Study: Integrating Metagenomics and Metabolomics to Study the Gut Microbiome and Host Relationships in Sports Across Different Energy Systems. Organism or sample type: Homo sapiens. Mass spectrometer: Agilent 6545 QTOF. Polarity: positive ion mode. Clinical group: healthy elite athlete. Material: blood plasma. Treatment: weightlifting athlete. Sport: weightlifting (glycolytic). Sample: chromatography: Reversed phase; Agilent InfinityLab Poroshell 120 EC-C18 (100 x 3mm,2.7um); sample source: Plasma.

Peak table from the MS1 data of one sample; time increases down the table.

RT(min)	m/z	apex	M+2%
14.74	720.588	2.0e3	-
14.74	853.556	1.9e3	-
14.74	751.567	1.7e3	-
14.74	755.592	1.6e3	-
14.74	861.507	1.5e3	-
14.74	479.372	1.3e3	-
14.74	823.604	1.3e3	-
14.74	855.586	1.2e3	-
14.75	797.453	4.4e3	-
14.75	510.453	2.5e3	-
14.75	802.537	2.1e3	-
14.75	114.091	2.0e3	-
14.75	815.694	1.9e3	-
14.75	751.546	1.8e3	-
14.75	812.766	1.2e3	-
14.77	503.409	3.8e3	-
14.77	556.443	1.4e3	-
14.79	543.400	3.3e3	-
14.79	755.574	2.0e3	-
14.79	353.268	1.6e3	-
14.79	772.671	1.5e3	-
14.79	866.500	1.3e3	-
14.80	239.237	6.2e3	-
14.80	429.374	4.2e3	-
14.80	465.219	4.0e3	-
14.80	640.537	2.9e3	-
14.80	378.298	2.5e3	-
14.80	755.605	1.9e3	-
14.80	264.269	1.6e3	-
14.80	399.253	1.5e3	-
14.82	81.070	2.0e3	-
14.82	575.391	2.0e3	-
14.82	71.086	1.9e3	-
14.82	872.546	1.8e3	-
14.82	122.054	1.5e3	-
14.82	560.402	1.3e3	-
14.82	627.534	1.3e3	-
14.83	379.227	7.3e3	-
14.83	311.164	3.8e3	-
14.83	118.967	2.2e3	-
14.83	799.634	2.0e3	-
14.83	594.487	1.8e3	-
14.83	420.318	1.8e3	-
14.83	912.521	1.5e3	-
14.83	85.101	1.3e3	-
14.85	628.376	2.2e3	-
14.85	575.467	1.2e3	-
14.87	250.086	8.3e3	-
14.87	496.386	8.2e3	-
14.87	100.957	7.0e3	-
14.87	281.248	6.8e3	-
14.87	369.465	2.6e3	-
14.87	888.522	2.1e3	-
14.87	499.374	2.0e3	-
14.87	376.321	2.0e3	-
14.87	496.423	1.6e3	-
14.87	441.320	1.4e3	-
14.87	437.363	1.3e3	-
14.87	349.295	1.3e3	-
14.87	887.518	1.2e3	-
14.88	414.432	3.3e3	-
14.88	97.101	2.2e3	-
14.88	445.369	1.9e3	-
14.88	734.617	1.8e3	-
14.88	521.386	1.5e3	-
14.88	579.424	1.4e3	-
14.88	898.464	1.3e3	-
14.88	865.517	1.2e3	-
14.88	459.305	1.2e3	-
14.90	493.389	5.0e3	-
14.90	119.086	3.6e3	-
14.90	249.186	3.3e3	-
14.90	805.613	3.2e3	-
14.90	255.211	2.8e3	-
14.90	930.491	2.7e3	-
14.90	574.385	2.3e3	-
14.90	184.087	2.2e3	-
14.90	777.468	1.8e3	-
14.90	878.474	1.4e3	-
14.92	776.574	2.4e3	-
14.92	836.668	2.0e3	-
14.92	207.175	2.0e3	-
14.92	541.389	1.5e3	-
14.92	751.570	1.5e3	-
14.92	813.551	1.4e3	-
14.92	779.570	1.4e3	-
14.93	467.373	6.1e3	-
14.93	473.364	5.3e3	-
14.93	798.631	4.1e3	-
14.93	481.352	3.8e3	-
14.93	468.385	2.7e3	-
14.93	149.036	1.8e3	-
14.93	860.617	1.6e3	-
14.93	702.560	1.3e3	-
14.95	305.248	6.6e3	-
14.95	270.280	6.0e3	-
14.95	781.615	3.6e3	-
14.95	596.511	3.4e3	-
14.95	767.536	2.5e3	-
14.95	59.931	1.9e3	-
14.95	800.542	1.8e3	-
14.95	934.518	1.7e3	-
14.95	924.481	1.6e3	-
14.95	804.671	1.5e3	-
14.95	922.469	1.4e3	-
14.95	776.604	1.3e3	-
14.97	513.355	2.9e3	-
14.97	912.527	1.8e3	-
14.97	948.479	1.5e3	-
14.97	791.626	1.5e3	-
14.97	848.597	1.2e3	-
14.98	886.509	2.3e3	-
14.98	910.514	2.2e3	-
14.98	861.501	1.8e3	-
14.98	855.578	1.5e3	-
14.98	892.514	1.3e3	-
14.98	470.421	1.2e3	-
15.00	537.415	3.5e3	-
15.00	956.507	1.5e3	-
15.00	830.694	1.3e3	-
15.02	775.571	4.2e3	-
15.02	822.595	1.9e3	-
15.02	751.555	1.6e3	-
15.02	864.500	1.4e3	-
15.03	645.498	5.2e3	-
15.03	932.507	3.3e3	-
15.03	672.527	3.2e3	-
15.03	84.946	1.8e3	-
15.03	816.700	1.2e3	-
15.05	408.333	6.9e3	-
15.05	797.590	4.2e3	-
15.05	531.368	3.8e3	-
15.05	552.484	3.7e3	-
15.05	501.395	3.5e3	-
15.05	363.312	2.6e3	-
15.05	417.336	2.5e3	-
15.05	589.445	1.6e3	-
15.05	410.348	1.4e3	-
15.05	885.498	1.4e3	-
15.07	97.101	6.6e3	-
15.07	81.070	6.2e3	-
15.07	475.340	4.4e3	-
15.07	507.273	3.9e3	-
15.07	463.377	2.4e3	-
15.07	503.376	2.3e3	-
15.07	477.395	2.2e3	-
15.07	579.498	2.2e3	-
15.07	561.488	2.2e3	-
15.07	459.306	2.1e3	-
15.07	492.376	2.1e3	-
15.07	271.319	2.0e3	-
15.07	774.652	2.0e3	-
15.07	435.347	1.9e3	-
15.07	165.164	1.8e3	-
15.08	123.117	7.9e3	-
15.08	83.086	7.0e3	-
15.08	221.227	6.2e3	-
15.08	406.330	6.1e3	-
15.08	71.086	5.7e3	-
15.08	519.404	5.5e3	-
15.08	137.133	5.2e3	-
15.08	487.340	5.1e3	-
15.08	461.324	4.7e3	-
15.08	690.534	4.6e3	-
15.08	111.117	4.4e3	-
15.08	85.101	4.0e3	-
15.08	541.388	3.9e3	-
15.08	151.148	3.9e3	-
15.08	477.355	3.7e3	-
15.08	441.298	3.6e3	-
15.08	69.070	3.4e3	-
15.08	485.324	3.4e3	-
15.08	494.392	2.5e3	-
15.08	535.135	2.3e3	-
15.08	399.251	2.2e3	-
15.08	593.477	2.2e3	-
15.08	485.358	1.9e3	-
15.08	295.227	1.7e3	-
15.08	405.373	1.7e3	-
15.08	590.451	1.6e3	-
15.08	600.471	1.6e3	-
15.08	748.532	1.4e3	-
15.10	279.232	6.5e3	-
15.10	533.382	6.3e3	-
15.10	354.337	6.0e3	-
15.10	515.372	5.3e3	-
15.10	628.501	4.3e3	-
15.10	619.492	3.6e3	-
15.10	633.472	3.6e3	-
15.10	395.362	3.3e3	-
15.10	485.385	3.2e3	-
15.10	277.217	3.1e3	-
15.10	319.300	3.1e3	-
15.10	337.311	2.9e3	-
15.10	775.603	2.8e3	-
15.10	579.426	2.5e3	-
15.10	577.483	2.4e3	-
15.10	297.243	2.3e3	-
15.10	455.376	2.1e3	-
15.10	601.482	1.6e3	-
15.10	716.522	1.5e3	-
15.10	553.487	1.5e3	-
15.12	415.321	4.9e3	-
15.12	473.325	4.0e3	-
15.12	635.485	3.8e3	-
15.12	475.379	3.3e3	-
15.12	634.476	3.2e3	-
15.12	67.055	2.5e3	-
15.12	523.436	2.2e3	-
15.12	705.526	2.0e3	-
15.12	802.576	1.9e3	-
15.13	449.363	6.7e3	-
15.13	835.662	6.3e3	-
15.13	852.553	5.2e3	-
15.13	559.397	5.2e3	-
15.13	245.227	5.0e3	-
15.13	802.538	4.8e3	-
15.13	107.086	3.8e3	-
15.13	741.560	3.5e3	-
15.13	135.117	3.3e3	-
15.13	431.352	3.3e3	-
15.13	133.101	3.2e3	-
15.13	563.428	3.1e3	-
15.13	859.604	3.0e3	-
15.13	739.574	2.9e3	-
15.13	755.588	2.8e3	-
15.13	842.605	2.6e3	-
15.13	740.561	2.6e3	-
15.13	847.544	2.5e3	-
15.13	151.112	2.2e3	-
15.13	221.154	2.1e3	-
15.13	147.117	1.9e3	-
15.13	840.588	1.8e3	-
15.13	748.581	1.6e3	-
15.13	163.148	1.6e3	-
15.13	594.483	1.5e3	-
15.15	537.414	6.2e3	-
15.15	337.200	6.0e3	-
15.15	726.606	4.4e3	-
15.15	779.604	4.2e3	-
15.15	823.536	3.8e3	-
15.15	764.598	2.8e3	-
15.15	706.538	2.5e3	-
15.15	420.320	2.3e3	-
15.15	821.588	2.3e3	-
15.15	848.617	1.7e3	80
15.16	778.571	4.0e3	-
15.16	347.280	3.8e3	-
15.16	597.513	1.9e3	-
15.16	817.645	1.6e3	-
15.16	161.096	1.5e3	-
15.18	828.608	3.4e3	-
15.18	948.483	1.7e3	-
15.18	856.715	1.6e3	-
15.18	800.576	1.4e3	-
15.20	774.566	7.2e3	-
15.20	224.129	2.2e3	-
15.20	813.547	1.8e3	-
15.20	889.525	1.7e3	-
15.20	752.595	1.7e3	-
15.20	920.460	1.6e3	-
15.20	849.647	1.3e3	-
15.21	508.458	5.0e3	-
15.21	716.558	4.6e3	-
15.21	616.464	2.7e3	-
15.21	447.405	2.2e3	-
15.21	858.496	1.6e3	-
15.21	896.456	1.4e3	-
15.21	587.456	1.4e3	-
15.23	724.528	2.9e3	-
15.23	577.407	2.4e3	-
15.23	195.122	2.4e3	-
15.23	352.340	2.0e3	-
15.23	295.228	1.8e3	-
15.23	496.384	1.7e3	-
15.23	770.514	1.7e3	-
15.23	866.498	1.3e3	-
15.25	775.569	3.8e3	-
15.25	933.512	3.3e3	-
15.25	464.432	2.4e3	-
15.25	557.455	1.7e3	-
15.26	615.460	3.9e3	-
15.26	452.394	3.0e3	-
15.26	575.467	2.5e3	-
15.26	59.930	2.1e3	-
15.26	515.372	1.9e3	-
15.26	541.397	1.7e3	-
15.26	878.467	1.3e3	-
15.28	672.527	3.8e3	-
15.28	403.379	2.9e3	-
15.28	773.652	2.5e3	-
15.28	87.937	2.1e3	-
15.28	184.111	1.7e3	-
15.28	931.496	1.6e3	-
15.28	753.590	1.3e3	-
15.28	865.478	1.2e3	-
15.30	539.431	6.0e3	-
15.30	600.483	4.9e3	-
15.30	798.632	4.3e3	-
15.30	781.616	4.0e3	-
15.30	304.317	1.7e3	-
15.30	477.393	1.6e3	-
15.30	283.263	1.4e3	-
15.31	281.248	7.5e3	-
15.31	455.374	4.2e3	-
15.31	477.355	3.3e3	-
15.31	841.457	2.8e3	-
15.31	912.524	1.9e3	-
15.31	84.946	1.5e3	-
15.33	521.421	7.7e3	-
15.33	509.382	5.2e3	-
15.33	628.501	5.2e3	-
15.33	835.658	4.4e3	-
15.33	469.389	2.1e3	-
15.33	419.352	2.1e3	-
15.33	256.264	2.1e3	-
15.33	888.517	2.0e3	-
15.33	748.613	1.7e3	-
15.35	804.661	1.7e3	-
15.36	584.476	4.9e3	-
15.36	371.244	2.3e3	-
15.36	813.549	1.9e3	-
15.36	771.027	1.7e3	-
15.36	561.488	1.6e3	-
15.36	772.685	1.4e3	-
15.38	512.468	8.3e3	-
15.38	827.488	3.1e3	-
15.38	776.577	2.4e3	-
15.38	778.580	2.0e3	-
15.38	774.657	1.8e3	-
15.38	728.594	1.7e3	-
15.38	265.272	1.6e3	-
15.40	538.484	6.6e3	-
15.40	184.087	4.9e3	-
15.40	264.269	4.4e3	-
15.40	707.589	2.9e3	-
15.40	121.072	1.9e3	-
15.40	452.359	1.4e3	-
15.40	398.232	1.3e3	-
15.41	540.447	6.7e3	-
15.41	836.667	3.0e3	-
15.41	755.574	2.1e3	-
15.41	672.535	1.8e3	-
15.41	839.442	1.5e3	-
15.41	87.936	1.5e3	-
15.43	739.516	5.8e3	-
15.43	821.585	2.0e3	-
15.43	380.251	2.0e3	-
15.43	771.535	1.9e3	-
15.43	105.070	1.8e3	-
15.43	842.480	1.6e3	-
15.43	512.416	1.6e3	-
15.45	823.469	5.2e3	-
15.45	720.587	2.9e3	-
15.45	736.576	2.9e3	-
15.45	727.605	1.8e3	-
15.45	628.508	1.7e3	-
15.46	496.422	8.5e3	-
15.46	805.501	4.1e3	-
15.46	732.034	2.5e3	-
15.46	824.614	2.4e3	-
15.46	104.107	2.2e3	-
15.46	824.514	2.2e3	-
15.46	739.571	2.2e3	-
15.46	826.545	2.0e3	-
15.46	230.249	1.3e3	-
15.48	826.486	5.2e3	-
15.48	755.598	2.1e3	-
15.48	846.637	1.9e3	-
15.48	773.041	1.8e3	-
15.48	123.117	1.7e3	-
15.48	777.577	1.7e3	-
15.48	850.609	1.4e3	-
15.49	452.395	6.5e3	-
15.49	535.398	6.1e3	-
15.49	803.498	3.0e3	-
15.49	435.369	3.0e3	-
15.51	391.343	7.6e3	-
15.51	125.000	7.4e3	-
15.51	554.176	5.9e3	-
15.51	281.248	5.6e3	-
15.51	281.052	4.7e3	-
15.51	824.473	3.4e3	-
15.51	538.421	3.0e3	-
15.51	743.538	2.8e3	-
15.51	408.370	2.8e3	-
15.51	633.497	2.0e3	-
15.51	149.046	2.0e3	-
15.51	731.029	2.0e3	-
15.51	757.676	1.8e3	-
15.53	347.316	4.8e3	-
15.53	747.572	2.6e3	-
15.53	349.296	1.7e3	-
15.53	207.175	1.6e3	-
15.53	533.384	1.5e3	-
15.53	814.737	1.4e3	-
15.53	149.059	1.3e3	-
15.54	89.060	3.2e3	-
15.54	824.632	2.6e3	-
15.54	801.680	1.8e3	-
